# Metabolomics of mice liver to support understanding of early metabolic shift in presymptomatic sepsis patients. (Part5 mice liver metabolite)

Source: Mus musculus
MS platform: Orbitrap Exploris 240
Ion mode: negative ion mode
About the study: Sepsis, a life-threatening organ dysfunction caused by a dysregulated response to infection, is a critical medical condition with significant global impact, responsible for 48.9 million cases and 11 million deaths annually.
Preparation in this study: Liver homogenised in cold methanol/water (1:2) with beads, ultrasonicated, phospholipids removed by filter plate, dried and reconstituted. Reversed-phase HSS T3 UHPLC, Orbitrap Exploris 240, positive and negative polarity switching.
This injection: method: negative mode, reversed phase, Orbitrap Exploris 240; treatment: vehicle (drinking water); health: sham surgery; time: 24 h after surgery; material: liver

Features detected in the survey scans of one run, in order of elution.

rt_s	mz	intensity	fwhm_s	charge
157	385.891	3.7e4	4	-
157	312.911	3.3e4	4	-
158	228.968	1.7e5	5	1
158	218.939	1.6e5	4	-
158	345.966	6.0e4	4	-
158	260.934	3.6e4	4	-
160	148.919	5.1e4	146	-
160	136.902	4.9e4	130	-
163	258.182	1.6e5	4	1
163	145.941	5.2e4	10	-
164	133.907	1.3e5	133	-
164	146.931	4.0e4	74	-
164	216.870	3.4e4	15	-
166	145.941	4.8e4	7	-
166	102.934	7.7e4	16	-
166	145.881	7.4e4	109	-
166	122.894	5.6e4	56	-
166	128.871	3.3e4	29	-
167	104.929	3.9e4	151	-
169	500.785	5.3e4	68	-
171	287.926	2.2e5	4	1
171	297.955	1.2e5	4	-
171	299.952	3.6e4	5	-
172	307.984	7.5e4	4	-
177	209.834	2.0e5	109	-
177	119.907	7.2e4	9	-
177	157.863	5.7e4	45	-
177	217.871	3.4e4	67	-
178	295.882	4.2e4	90	-
181	187.874	2.1e5	111	-
181	143.884	1.0e5	111	-
181	117.929	3.8e4	130	-
182	220.909	7.7e4	121	-
182	126.874	4.3e4	74	-
182	245.114	1.8e5	5	1
183	267.887	4.3e4	83	-
185	332.031	4.3e4	4	-
185	322.003	4.1e4	4	-
185	311.974	3.7e4	5	-
188	123.902	1.9e5	26	-
188	213.873	1.2e5	111	-
188	265.890	1.1e5	84	-
188	479.990	5.6e4	5	-
188	216.870	3.9e4	27	-
188	355.124	1.1e5	5	1
188	401.130	4.8e4	5	-
188	309.856	4.7e4	112	-
188	481.987	3.7e4	5	-
188	490.019	3.6e4	5	-
190	317.937	1.2e5	5	-
190	319.934	8.8e4	4	-
190	327.966	5.0e4	5	-
193	163.847	2.2e5	91	-
193	189.871	1.4e5	111	-
193	240.872	5.6e4	97	-
193	177.845	3.9e4	43	-
194	161.850	2.1e5	108	-
194	238.875	1.5e5	110	-
194	148.879	1.0e5	122	-
194	165.844	8.3e4	85	-
194	210.879	7.8e4	46	-
194	283.856	7.7e4	46	-
194	228.846	7.4e4	99	-
194	123.902	1.8e5	8	-
194	153.913	1.7e5	120	-
194	352.853	8.6e4	98	-
194	102.934	7.6e4	8	-
194	171.879	5.6e4	81	-
197	122.894	5.9e4	73	-
197	195.907	4.3e4	92	-
198	219.863	2.2e5	110	-
198	123.878	1.1e5	94	-
198	242.887	8.1e4	93	-
198	230.843	5.7e4	58	-
198	285.853	5.0e4	52	-
198	216.870	3.9e4	26	-
198	203.844	3.6e4	64	-
200	85.947	1.2e5	10	-
200	119.907	1.1e5	3	-
200	134.895	5.6e4	3	-
200	115.921	5.5e4	3	-
200	101.934	5.3e4	10	-
200	145.941	4.6e4	34	-
200	99.926	4.5e4	5	-
200	163.897	4.3e4	6	-
202	494.790	7.4e4	116	-
202	102.934	6.8e4	5	-
202	249.091	4.9e4	5	-
203	173.987	1.3e5	4	-
204	453.786	6.6e4	100	1
204	326.830	5.8e4	20	-
204	496.790	5.2e4	120	-
204	466.792	4.5e4	89	-
204	654.720	3.7e4	29	-
204	461.795	3.4e4	103	-
207	223.902	1.6e5	121	-
207	119.908	5.4e4	7	-
207	205.936	5.4e4	129	-
207	129.867	1.7e5	91	-
207	141.912	6.4e4	135	-
